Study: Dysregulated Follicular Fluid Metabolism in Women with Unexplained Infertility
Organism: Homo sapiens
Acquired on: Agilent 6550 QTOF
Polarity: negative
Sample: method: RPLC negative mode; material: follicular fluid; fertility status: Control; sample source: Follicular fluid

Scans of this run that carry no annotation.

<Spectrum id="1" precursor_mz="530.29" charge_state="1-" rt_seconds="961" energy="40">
<mz_array>152.99 168.02 168.04 224.06 255.23 256.23</mz_array>
<intensity_array>3 3 3 6 100 16</intensity_array>
</Spectrum>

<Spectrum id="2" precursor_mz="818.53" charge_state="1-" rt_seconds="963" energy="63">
<mz_array>168.04 224.06 255.22 256.22 279.23 280.23 281.24 282.24 283.26 303.22 304.23 305.24 306.24 307.25</mz_array>
<intensity_array>60 8 22 5 100 19 14 5 34 4 5 23 7 5</intensity_array>
</Spectrum>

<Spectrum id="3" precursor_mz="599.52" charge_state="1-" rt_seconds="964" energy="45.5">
<mz_array>102.94 140.99 160.84 180.99 221.11 290.98 318.98 333.01 364.97 370.98 374.98 376.97 404.95 500.95</mz_array>
<intensity_array>66 72 68 100 85 67 100 83 78 72 74 77 86 74</intensity_array>
</Spectrum>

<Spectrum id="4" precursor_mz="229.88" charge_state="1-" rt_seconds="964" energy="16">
<mz_array>116.99 140.99 141.86 143.86 149.89 170.86 170.89 176.90 185.87 186.87 187.87 210.99 212.87 213.86</mz_array>
<intensity_array>11 12 39 28 23 14 12 37 100 46 97 21 12 21</intensity_array>
</Spectrum>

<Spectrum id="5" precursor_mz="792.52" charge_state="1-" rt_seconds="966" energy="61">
<mz_array>125.18 168.04 169.04 224.06 255.23 256.23 279.23 280.23 281.24 282.25</mz_array>
<intensity_array>3 16 4 7 57 9 100 19 30 6</intensity_array>
</Spectrum>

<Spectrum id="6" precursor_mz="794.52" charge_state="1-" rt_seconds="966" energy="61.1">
<mz_array>168.04 168.86 204.98 208.06 224.07 248.98 255.23 256.23 279.22 280.23 281.24 282.24 283.26 322.98</mz_array>
<intensity_array>37 3 4 4 11 4 96 21 66 31 100 18 7 4</intensity_array>
</Spectrum>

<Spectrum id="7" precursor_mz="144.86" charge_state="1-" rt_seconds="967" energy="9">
<mz_array>104.99 106.00 106.65 108.00 108.81 118.03 118.05 123.46 142.50 144.87 144.91 145.00</mz_array>
<intensity_array>50 7 8 7 8 22 3 19 6 100 2 15</intensity_array>
</Spectrum>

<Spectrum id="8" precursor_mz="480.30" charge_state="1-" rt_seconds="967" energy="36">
<mz_array>152.98 224.03 224.06 252.95 255.22 256.23 266.95 266.98 278.98 290.98 318.98 364.97 380.97 423.00</mz_array>
<intensity_array>5 7 18 5 100 33 6 7 6 7 6 6 8 5</intensity_array>
</Spectrum>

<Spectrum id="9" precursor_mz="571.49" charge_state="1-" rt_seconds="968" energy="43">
<mz_array>111.00 128.89 130.99 131.97 144.87 229.97 276.99 289.99 346.97 358.97 362.98 386.98 426.97 445.97</mz_array>
<intensity_array>67 68 68 72 81 76 70 85 69 100 64 73 97 67</intensity_array>
</Spectrum>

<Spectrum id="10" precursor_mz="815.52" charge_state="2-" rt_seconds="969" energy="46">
<mz_array>168.04 224.05 224.06 255.22 256.23 259.23 279.22 280.23 281.24 303.22 304.23 305.24 480.30</mz_array>
<intensity_array>16 2 10 70 10 7 45 7 11 100 19 30 7</intensity_array>
</Spectrum>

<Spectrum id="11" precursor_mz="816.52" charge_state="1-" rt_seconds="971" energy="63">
<mz_array>168.04 224.06 255.23 256.23 259.24 279.23 280.21 280.23 281.24 283.26 303.23 304.23 305.24 306.25</mz_array>
<intensity_array>44 13 87 13 6 100 5 8 22 10 37 10 41 8</intensity_array>
</Spectrum>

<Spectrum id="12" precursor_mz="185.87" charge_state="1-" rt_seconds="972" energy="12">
<mz_array>116.99 117.99 141.86 143.86 144.98 148.90 149.89 150.89 151.89 166.99 167.98 168.86 170.85 185.86</mz_array>
<intensity_array>54 15 100 80 19 15 67 16 38 20 14 18 14 20</intensity_array>
</Spectrum>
